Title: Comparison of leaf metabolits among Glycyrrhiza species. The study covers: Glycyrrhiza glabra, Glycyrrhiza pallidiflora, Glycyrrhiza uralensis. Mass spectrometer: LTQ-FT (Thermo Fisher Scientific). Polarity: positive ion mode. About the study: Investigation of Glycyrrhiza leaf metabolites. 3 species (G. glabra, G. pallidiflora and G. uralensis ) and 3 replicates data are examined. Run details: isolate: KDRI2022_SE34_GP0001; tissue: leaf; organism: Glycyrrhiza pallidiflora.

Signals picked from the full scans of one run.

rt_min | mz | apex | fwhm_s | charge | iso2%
33.09 | 433.113 | 4.2e4 | 6 | - | -
33.09 | 428.213 | 3.3e4 | 8 | - | -
33.09 | 698.230 | 3.2e4 | 13 | - | -
33.09 | 627.299 | 2.7e4 | 16 | - | -
33.09 | 622.344 | 2.5e4 | 10 | - | -
33.09 | 681.203 | 2.3e4 | 14 | - | -
33.09 | 703.186 | 2.0e4 | 11 | - | -
33.12 | 624.229 | 8.4e4 | 11 | 1 | -
33.12 | 629.185 | 5.2e4 | 14 | 1 | -
33.12 | 433.168 | 2.8e4 | 13 | - | -
33.12 | 949.263 | 2.1e4 | 15 | - | -
33.19 | 617.148 | 1.9e4 | 12 | - | -
33.21 | 595.166 | 7.2e4 | 10 | 1 | -
33.21 | 598.250 | 7.1e4 | 10 | 1 | -
33.21 | 603.206 | 6.2e4 | 10 | 1 | -
33.21 | 380.032 | 5.7e4 | 10 | - | -
33.24 | 631.200 | 5.0e4 | 12 | 1 | -
33.24 | 309.998 | 4.6e4 | 36 | 1 | 36
33.24 | 555.242 | 2.6e4 | 10 | - | -
33.26 | 536.234 | 1.0e5 | 11 | 1 | -
33.26 | 541.190 | 9.9e4 | 11 | 1 | -
33.26 | 609.218 | 8.5e4 | 13 | 1 | -
33.26 | 308.001 | 6.8e4 | 21 | - | -
33.26 | 626.245 | 5.4e4 | 13 | 1 | -
33.26 | 492.244 | 4.3e4 | 24 | - | -
33.26 | 442.176 | 3.3e4 | 6 | - | -
33.26 | 497.200 | 3.3e4 | 24 | - | -
33.26 | 436.205 | 2.4e4 | 13 | 1 | -
33.26 | 475.218 | 2.2e4 | 11 | - | -
33.26 | 519.190 | 2.2e4 | 11 | - | -
33.26 | 847.302 | 2.0e4 | 10 | - | -
33.29 | 441.160 | 3.9e4 | 13 | - | -
33.29 | 419.191 | 3.6e4 | 10 | - | -
33.29 | 1023.335 | 2.3e4 | 21 | - | -
33.29 | 441.168 | 2.3e4 | 11 | - | -
33.32 | 667.298 | 8.3e4 | 11 | 1 | -
33.32 | 537.161 | 6.8e4 | 12 | 1 | -
33.32 | 525.364 | 5.7e4 | 12 | 1 | -
33.32 | 436.224 | 2.3e4 | 17 | - | -
33.32 | 547.346 | 2.2e4 | 11 | - | -
33.35 | 554.187 | 8.3e4 | 11 | 1 | -
33.35 | 609.349 | 6.3e4 | 10 | 1 | -
33.37 | 559.142 | 7.6e4 | 12 | 1 | -
33.37 | 533.129 | 5.5e4 | 11 | - | -
33.37 | 379.039 | 2.6e4 | 17 | - | -
33.37 | 371.131 | 2.0e4 | 12 | - | -
33.40 | 485.238 | 2.3e4 | 10 | - | -
33.42 | 1057.382 | 2.3e4 | 11 | 1 | -
33.42 | 828.294 | 2.3e4 | 8 | - | -
33.42 | 224.555 | 1.8e4 | 13 | - | -
33.44 | 471.075 | 6.6e4 | 11 | 1 | -
33.44 | 914.236 | 5.3e4 | 8 | 1 | -
33.44 | 919.136 | 3.2e4 | 8 | 1 | -
33.44 | 285.058 | 3.0e4 | 8 | - | -
33.44 | 919.170 | 2.8e4 | 8 | 1 | -
33.44 | 438.234 | 2.5e4 | 17 | - | -
33.44 | 235.541 | 2.3e4 | 10 | - | -
33.47 | 287.055 | 4.7e4 | 10 | - | -
33.47 | 468.082 | 4.1e4 | 10 | - | -
33.47 | 224.550 | 2.9e4 | 11 | 2 | -
33.47 | 235.545 | 1.9e4 | 10 | - | -
33.49 | 985.261 | 1.8e4 | 13 | 1 | -
33.52 | 963.278 | 6.4e4 | 10 | 1 | 19
33.52 | 271.188 | 3.0e4 | 69 | - | -
33.52 | 377.042 | 2.8e4 | 12 | - | -
33.56 | 388.160 | 3.2e4 | 6 | - | -
33.56 | 729.276 | 2.0e4 | 11 | - | -
33.59 | 695.183 | 5.0e4 | 9 | 1 | -
33.65 | 629.245 | 2.5e4 | 9 | - | -
33.65 | 521.332 | 2.5e4 | 11 | - | -
33.65 | 481.153 | 1.8e4 | 11 | - | -
33.67 | 476.213 | 9.5e4 | 11 | 1 | -
33.67 | 393.116 | 8.5e4 | 13 | 1 | -
33.67 | 380.032 | 7.0e4 | 32 | - | -
33.67 | 543.314 | 4.4e4 | 9 | - | -
33.67 | 388.150 | 3.2e4 | 11 | - | -
33.67 | 393.105 | 1.8e4 | 13 | - | -
33.70 | 810.902 | 3.0e4 | 44 | 2 | -
33.70 | 236.184 | 2.3e4 | 46 | - | -
33.70 | 469.354 | 1.9e4 | 19 | - | -
33.74 | 729.283 | 8.0e4 | 9 | 1 | -
33.74 | 667.298 | 7.5e4 | 11 | 1 | -
33.74 | 751.251 | 3.6e4 | 9 | 1 | -
33.74 | 751.227 | 3.5e4 | 9 | 1 | -
33.74 | 746.295 | 3.4e4 | 8 | - | -
33.74 | 1169.393 | 3.0e4 | 9 | 1 | -
33.74 | 1023.335 | 3.0e4 | 11 | 1 | -
33.74 | 609.349 | 2.9e4 | 11 | 1 | -
33.74 | 746.273 | 2.4e4 | 9 | 1 | -
33.74 | 631.331 | 2.1e4 | 8 | - | -
33.77 | 711.271 | 3.8e4 | 11 | 1 | -
33.77 | 709.413 | 2.3e4 | 9 | - | -
33.80 | 395.204 | 9.2e4 | 10 | - | -
33.80 | 933.267 | 5.3e4 | 10 | 1 | -
33.80 | 463.124 | 2.6e4 | 8 | - | -
33.80 | 492.244 | 2.5e4 | 19 | - | -
33.80 | 553.262 | 1.9e4 | 14 | - | -
33.80 | 311.995 | 1.8e4 | 25 | - | -
33.80 | 548.307 | 1.8e4 | 14 | - | -
33.85 | 373.213 | 6.3e4 | 11 | 1 | -
33.85 | 373.219 | 5.5e4 | 11 | - | -
33.88 | 395.194 | 3.7e4 | 10 | 1 | -
33.88 | 390.249 | 2.9e4 | 8 | - | -
33.88 | 767.420 | 2.8e4 | 8 | - | -
33.90 | 683.219 | 4.2e4 | 9 | 1 | -
33.90 | 705.189 | 2.4e4 | 12 | 1 | -
33.93 | 729.276 | 6.3e4 | 9 | 1 | -
33.93 | 700.212 | 5.8e4 | 9 | 1 | -
33.93 | 764.314 | 4.7e4 | 9 | 1 | -
33.93 | 700.233 | 3.9e4 | 9 | 1 | -
33.93 | 613.284 | 3.4e4 | 9 | - | -
33.93 | 705.167 | 3.1e4 | 9 | 1 | -
33.93 | 769.269 | 3.1e4 | 9 | 1 | -
33.93 | 499.215 | 2.5e4 | 9 | - | -
33.93 | 627.299 | 2.5e4 | 12 | - | -
33.96 | 235.178 | 6.1e4 | 63 | - | -
33.96 | 438.234 | 5.4e4 | 10 | - | -
33.96 | 495.184 | 3.7e4 | 9 | - | -
33.96 | 1169.393 | 3.4e4 | 9 | 1 | 29
33.96 | 985.260 | 2.7e4 | 9 | - | -
33.96 | 443.189 | 2.4e4 | 12 | - | -
33.96 | 307.998 | 2.1e4 | 46 | - | -
33.96 | 490.229 | 2.0e4 | 8 | - | -
33.96 | 611.288 | 2.0e4 | 8 | - | -
33.98 | 235.181 | 1.0e5 | 9 | - | -
33.98 | 472.093 | 9.7e4 | 6 | - | -
33.98 | 308.001 | 6.7e4 | 27 | - | -
33.98 | 963.218 | 2.4e4 | 6 | - | -
33.98 | 497.200 | 1.9e4 | 27 | - | -
34.01 | 1153.302 | 2.5e4 | 6 | 1 | -
34.01 | 551.103 | 2.3e4 | 7 | - | -
34.03 | 477.139 | 4.4e4 | 10 | - | -
34.03 | 1057.383 | 3.8e4 | 13 | 1 | -
34.03 | 1131.319 | 3.5e4 | 7 | - | -
34.03 | 923.215 | 3.3e4 | 11 | - | -
34.03 | 705.134 | 2.4e4 | 11 | - | -
34.03 | 689.169 | 2.1e4 | 14 | - | -
34.05 | 287.049 | 4.2e4 | 10 | - | -
34.05 | 235.541 | 3.3e4 | 11 | - | -
34.05 | 235.545 | 3.1e4 | 11 | - | -
34.05 | 914.181 | 3.0e4 | 8 | 1 | 82
34.05 | 914.215 | 3.0e4 | 8 | - | -
34.05 | 692.634 | 2.9e4 | 7 | - | -
34.05 | 468.082 | 2.4e4 | 8 | - | -
34.05 | 224.548 | 2.3e4 | 10 | - | -
34.05 | 459.581 | 2.3e4 | 8 | - | -
34.05 | 1153.236 | 2.2e4 | 10 | - | -
34.07 | 224.553 | 4.8e4 | 13 | 2 | -
34.07 | 224.554 | 4.6e4 | 11 | 2 | -
34.07 | 224.556 | 4.4e4 | 11 | 2 | -
34.07 | 379.039 | 3.4e4 | 41 | - | -
34.07 | 224.549 | 2.8e4 | 13 | - | -
34.07 | 494.224 | 2.4e4 | 11 | - | -
34.07 | 897.210 | 2.4e4 | 7 | - | -
34.07 | 225.056 | 2.3e4 | 10 | - | -
34.07 | 627.286 | 2.2e4 | 11 | - | -
34.07 | 459.596 | 2.1e4 | 13 | - | -
34.07 | 499.179 | 1.8e4 | 11 | - | -
34.10 | 649.269 | 3.7e4 | 7 | - | -
34.10 | 236.184 | 2.3e4 | 16 | - | -
34.12 | 309.998 | 5.9e4 | 59 | - | -
34.12 | 819.233 | 5.1e4 | 8 | - | -
34.12 | 644.313 | 4.5e4 | 8 | - | -
34.12 | 525.363 | 3.1e4 | 10 | - | -
34.14 | 949.202 | 3.2e4 | 7 | - | -
34.14 | 814.277 | 1.9e4 | 8 | - | -
34.17 | 380.032 | 7.4e4 | 6 | - | -
34.17 | 556.203 | 4.4e4 | 13 | - | -
34.17 | 714.318 | 4.4e4 | 7 | - | -
34.17 | 371.128 | 4.3e4 | 9 | - | -
34.17 | 611.364 | 3.9e4 | 14 | - | -
34.17 | 561.158 | 3.8e4 | 9 | - | -
34.17 | 697.292 | 3.0e4 | 6 | - | -
34.17 | 476.249 | 2.5e4 | 9 | - | -
34.17 | 719.274 | 2.3e4 | 6 | - | -
34.17 | 331.139 | 2.1e4 | 9 | - | -
34.17 | 584.255 | 1.9e4 | 6 | - | -
34.19 | 371.122 | 6.3e4 | 10 | - | -
34.19 | 366.167 | 6.2e4 | 10 | - | -
34.19 | 1121.575 | 4.1e4 | 7 | 1 | -
34.19 | 823.256 | 3.8e4 | 10 | - | -
34.19 | 366.172 | 3.7e4 | 10 | - | -
34.19 | 589.211 | 3.5e4 | 9 | - | -
34.19 | 521.171 | 2.1e4 | 7 | - | -
34.19 | 459.134 | 2.1e4 | 13 | - | -
34.19 | 481.204 | 2.1e4 | 7 | - | -
34.19 | 435.129 | 2.0e4 | 9 | - | -
34.19 | 911.272 | 1.9e4 | 7 | - | -
34.22 | 555.111 | 5.7e4 | 9 | - | -
34.22 | 454.192 | 3.5e4 | 21 | - | -
34.22 | 555.241 | 2.5e4 | 6 | - | -
34.22 | 453.118 | 2.5e4 | 14 | - | -
34.22 | 459.142 | 2.4e4 | 14 | - | -
34.22 | 380.022 | 2.3e4 | 158 | - | -
34.22 | 1041.336 | 1.9e4 | 7 | - | -
34.22 | 473.202 | 1.9e4 | 10 | - | -
34.24 | 933.267 | 7.9e4 | 7 | 1 | -
34.24 | 693.192 | 5.3e4 | 14 | 1 | -
34.24 | 377.042 | 5.0e4 | 18 | - | -
34.24 | 379.039 | 3.5e4 | 30 | - | -
34.24 | 448.218 | 3.3e4 | 9 | - | -
34.24 | 475.113 | 3.3e4 | 24 | - | -
34.24 | 933.209 | 2.0e4 | 6 | - | -
34.26 | 1007.340 | 7.5e4 | 7 | 1 | -
34.26 | 808.267 | 5.1e4 | 7 | 1 | -
34.26 | 521.260 | 4.0e4 | 14 | - | -
34.26 | 609.349 | 2.0e4 | 21 | - | -
34.29 | 665.386 | 9.6e4 | 10 | 1 | -
34.29 | 380.032 | 6.5e4 | 7 | 1 | 13
34.29 | 281.564 | 6.1e4 | 4 | - | -
34.29 | 352.121 | 2.2e4 | 6 | - | -
34.29 | 963.279 | 2.2e4 | 7 | - | -
34.31 | 281.570 | 9.2e4 | 10 | - | -
34.31 | 308.001 | 6.8e4 | 42 | - | -
34.31 | 543.242 | 5.8e4 | 16 | 1 | -
34.31 | 315.086 | 4.6e4 | 7 | - | -
34.31 | 503.249 | 1.9e4 | 11 | - | -
34.33 | 281.564 | 8.4e4 | 8 | - | -
34.33 | 1125.273 | 4.9e4 | 6 | - | -
34.33 | 281.573 | 4.6e4 | 8 | - | -
34.33 | 538.286 | 4.5e4 | 13 | - | -
34.33 | 1171.413 | 4.1e4 | 7 | - | -
34.36 | 621.203 | 3.3e4 | 7 | - | -
34.36 | 501.094 | 2.4e4 | 7 | - | -
34.36 | 271.188 | 2.0e4 | 6 | - | -
34.36 | 317.066 | 1.8e4 | 7 | - | -
34.36 | 1063.235 | 1.8e4 | 6 | - | -
34.38 | 479.103 | 7.5e4 | 10 | 1 | -
34.41 | 885.379 | 4.1e4 | 6 | - | -
34.43 | 1037.351 | 7.2e4 | 8 | 1 | -
34.43 | 764.314 | 4.6e4 | 9 | 1 | -
34.43 | 633.346 | 4.2e4 | 6 | - | -
34.43 | 769.269 | 4.1e4 | 13 | 1 | -
34.43 | 817.220 | 4.0e4 | 8 | - | -
34.43 | 540.244 | 2.5e4 | 8 | - | -
34.46 | 813.223 | 5.1e4 | 8 | - | -
34.46 | 729.277 | 3.9e4 | 13 | 1 | -
34.48 | 433.113 | 3.4e4 | 9 | - | -
34.48 | 473.202 | 2.7e4 | 8 | - | -
34.51 | 1008.345 | 4.0e4 | 13 | - | -
34.51 | 271.188 | 2.3e4 | 25 | - | -
34.51 | 495.184 | 1.9e4 | 10 | - | -
34.55 | 424.217 | 4.8e4 | 7 | - | -
34.55 | 533.223 | 3.6e4 | 7 | - | -
34.55 | 443.155 | 2.5e4 | 13 | - | -
34.55 | 392.228 | 2.4e4 | 9 | - | -
34.55 | 579.172 | 2.0e4 | 8 | - | -
34.55 | 631.331 | 1.9e4 | 11 | - | -
34.57 | 429.173 | 8.7e4 | 10 | - | -
34.57 | 665.283 | 6.4e4 | 18 | 1 | -
34.57 | 609.349 | 4.7e4 | 13 | - | -
34.57 | 1217.415 | 3.7e4 | 9 | - | -
34.57 | 765.280 | 3.3e4 | 9 | - | -
34.57 | 555.205 | 2.7e4 | 9 | - | -
34.57 | 389.181 | 2.6e4 | 8 | - | -
34.57 | 465.137 | 2.5e4 | 9 | - | -
34.57 | 563.176 | 2.4e4 | 8 | - | -
34.57 | 407.191 | 2.2e4 | 13 | - | -
34.57 | 550.250 | 1.9e4 | 15 | - | -
34.60 | 577.133 | 3.9e4 | 10 | - | -
34.60 | 526.192 | 2.6e4 | 8 | - | -
34.64 | 684.219 | 9.0e4 | 9 | 1 | -
34.64 | 689.174 | 6.3e4 | 9 | 1 | -
34.64 | 684.239 | 5.9e4 | 9 | 1 | -
34.64 | 647.159 | 5.7e4 | 11 | - | -
34.64 | 667.194 | 4.5e4 | 10 | 1 | -
34.64 | 463.124 | 3.7e4 | 9 | - | -
34.64 | 509.166 | 2.8e4 | 10 | - | -
34.64 | 771.402 | 2.6e4 | 10 | - | -
34.64 | 625.177 | 2.5e4 | 13 | - | -
34.64 | 460.182 | 2.2e4 | 15 | - | -
34.64 | 311.995 | 2.1e4 | 20 | - | -
34.64 | 451.291 | 1.9e4 | 18 | - | -
34.67 | 377.042 | 4.5e4 | 22 | - | -
34.67 | 525.231 | 2.2e4 | 11 | - | -
34.72 | 519.208 | 7.9e4 | 9 | - | -
34.72 | 541.190 | 5.9e4 | 9 | - | -
34.72 | 536.234 | 5.3e4 | 9 | - | -
34.72 | 665.206 | 5.2e4 | 11 | - | -
34.72 | 660.250 | 4.4e4 | 12 | - | -
34.72 | 379.038 | 3.3e4 | 9 | - | -
34.76 | 443.228 | 4.3e4 | 8 | - | -
34.76 | 501.137 | 3.5e4 | 9 | - | -
34.76 | 461.224 | 2.4e4 | 6 | - | -
34.76 | 478.249 | 2.3e4 | 9 | - | -
34.76 | 380.022 | 2.2e4 | 68 | - | -
34.79 | 629.315 | 5.0e4 | 9 | - | -
34.79 | 607.333 | 4.2e4 | 9 | - | -
34.79 | 702.261 | 3.9e4 | 10 | - | -
34.79 | 707.217 | 3.5e4 | 11 | - | -
34.79 | 624.360 | 2.8e4 | 14 | - | -
34.79 | 917.306 | 2.8e4 | 9 | - | -
34.79 | 236.184 | 2.2e4 | 39 | - | -
34.79 | 611.340 | 1.8e4 | 21 | - | -
34.82 | 659.195 | 8.6e4 | 9 | - | -
34.82 | 654.240 | 7.5e4 | 9 | - | -
34.82 | 626.303 | 5.4e4 | 9 | - | -
34.82 | 912.351 | 3.2e4 | 16 | - | -
34.82 | 637.214 | 2.4e4 | 7 | - | -
34.85 | 380.032 | 8.2e4 | 26 | - | -
34.85 | 1353.633 | 6.5e4 | 6 | 1 | -
34.85 | 631.258 | 4.1e4 | 7 | - | -
34.85 | 449.109 | 3.5e4 | 9 | - | -
34.85 | 768.402 | 2.3e4 | 12 | - | -
34.88 | 655.188 | 8.7e4 | 6 | 1 | -
34.88 | 971.486 | 8.3e4 | 6 | - | -
34.88 | 476.250 | 5.5e4 | 8 | - | -
34.88 | 481.205 | 3.7e4 | 10 | - | -
34.88 | 497.200 | 3.0e4 | 9 | - | -
34.88 | 773.358 | 2.3e4 | 12 | - | -
34.88 | 492.244 | 1.8e4 | 17 | - | -
34.90 | 585.158 | 9.3e4 | 7 | 1 | -
34.90 | 281.583 | 4.2e4 | 7 | - | -
34.92 | 281.588 | 5.4e4 | 7 | - | -
34.92 | 281.591 | 2.6e4 | 11 | - | -
34.95 | 308.001 | 6.9e4 | 23 | - | -
34.95 | 815.277 | 4.3e4 | 8 | 1 | -
34.95 | 786.247 | 3.7e4 | 7 | - | -
34.95 | 589.322 | 2.4e4 | 6 | - | -
34.95 | 267.557 | 2.1e4 | 6 | - | -
34.95 | 855.270 | 1.9e4 | 6 | - | -
34.97 | 607.203 | 5.5e4 | 7 | - | -
34.97 | 624.229 | 5.2e4 | 7 | - | -
34.97 | 474.234 | 4.2e4 | 6 | - | -
34.97 | 1119.559 | 4.0e4 | 10 | 1 | -
34.97 | 267.549 | 3.8e4 | 6 | - | -
34.97 | 629.185 | 3.6e4 | 8 | - | -
34.97 | 267.555 | 3.2e4 | 6 | - | -
34.97 | 459.148 | 2.7e4 | 13 | - | -
34.97 | 461.224 | 2.6e4 | 9 | - | -
34.97 | 769.219 | 2.4e4 | 8 | - | -
34.97 | 647.159 | 2.2e4 | 6 | - | -
34.97 | 267.553 | 2.1e4 | 7 | - | -
34.97 | 1121.490 | 2.0e4 | 10 | - | -
34.99 | 483.221 | 9.7e4 | 7 | - | -
34.99 | 416.174 | 2.8e4 | 15 | - | -
34.99 | 461.233 | 2.5e4 | 11 | - | -
34.99 | 551.176 | 2.2e4 | 11 | - | -
34.99 | 457.193 | 2.0e4 | 9 | - | -
35.02 | 220.120 | 2.8e4 | 5 | - | -
35.02 | 610.212 | 2.0e4 | 42 | - | -
35.04 | 658.328 | 9.1e4 | 7 | - | -
35.04 | 663.284 | 8.6e4 | 7 | - | -
35.04 | 463.124 | 8.3e4 | 9 | - | -
35.04 | 609.349 | 6.8e4 | 11 | 1 | -
35.04 | 900.482 | 6.6e4 | 7 | - | -
35.04 | 423.210 | 4.0e4 | 8 | - | -
35.04 | 549.140 | 4.0e4 | 7 | - | -
35.04 | 220.124 | 2.2e4 | 8 | - | -
35.04 | 900.458 | 2.1e4 | 7 | - | -
35.04 | 359.745 | 1.8e4 | 22 | - | -
35.07 | 431.220 | 7.9e4 | 8 | - | -
35.07 | 1031.497 | 7.2e4 | 8 | - | -
35.07 | 717.318 | 6.7e4 | 8 | - | -
35.07 | 295.102 | 4.6e4 | 8 | - | -
35.11 | 580.333 | 6.1e4 | 10 | - | -
35.11 | 1007.275 | 3.3e4 | 10 | - | -
35.11 | 1007.314 | 2.6e4 | 6 | 1 | -
35.15 | 419.097 | 4.9e4 | 16 | - | -
35.15 | 477.139 | 3.6e4 | 8 | - | -
35.15 | 1029.322 | 2.5e4 | 10 | - | -
35.15 | 610.275 | 2.1e4 | 28 | - | -
35.18 | 587.101 | 5.8e4 | 6 | - | -
35.18 | 1237.622 | 5.5e4 | 13 | - | -
35.18 | 465.103 | 5.1e4 | 11 | - | -
35.18 | 565.098 | 4.5e4 | 9 | - | -
35.18 | 607.333 | 3.7e4 | 9 | - | -
35.20 | 583.180 | 6.0e4 | 6 | - | -
35.20 | 605.185 | 4.8e4 | 6 | - | -
35.20 | 523.348 | 2.6e4 | 6 | - | -
35.20 | 824.335 | 2.6e4 | 8 | - | -
35.20 | 439.230 | 2.0e4 | 13 | - | -
35.23 | 429.116 | 6.9e4 | 5 | - | -
35.23 | 633.237 | 2.0e4 | 7 | - | -
35.23 | 271.188 | 1.9e4 | 6 | - | -
35.26 | 587.304 | 6.4e4 | 12 | - | -
35.26 | 377.042 | 4.5e4 | 11 | - | -
35.26 | 582.349 | 4.2e4 | 6 | - | -
35.26 | 815.277 | 4.2e4 | 14 | 1 | -
35.29 | 970.487 | 1.0e5 | 5 | - | -
35.29 | 449.108 | 4.8e4 | 6 | - | -
35.29 | 499.198 | 4.0e4 | 8 | - | -
35.29 | 556.239 | 3.9e4 | 10 | - | -
35.29 | 499.209 | 3.6e4 | 8 | - | -
35.29 | 612.209 | 1.9e4 | 65 | - | -
35.31 | 479.118 | 8.4e4 | 6 | - | -
35.31 | 494.244 | 6.6e4 | 8 | - | -
35.31 | 493.134 | 2.6e4 | 8 | - | -
35.31 | 469.354 | 2.5e4 | 17 | - | -
35.31 | 855.270 | 2.2e4 | 17 | - | -
35.31 | 494.268 | 2.2e4 | 11 | - | -
35.34 | 921.432 | 2.6e4 | 6 | - | -
35.37 | 229.608 | 6.1e4 | 11 | - | -
35.37 | 229.611 | 5.5e4 | 11 | - | -
35.37 | 481.199 | 5.2e4 | 10 | 1 | -
35.37 | 751.279 | 5.2e4 | 15 | - | -
35.37 | 627.299 | 4.2e4 | 41 | - | -
35.37 | 466.265 | 3.0e4 | 8 | - | -
35.37 | 249.206 | 2.0e4 | 24 | - | -
35.39 | 563.176 | 9.7e4 | 6 | - | -
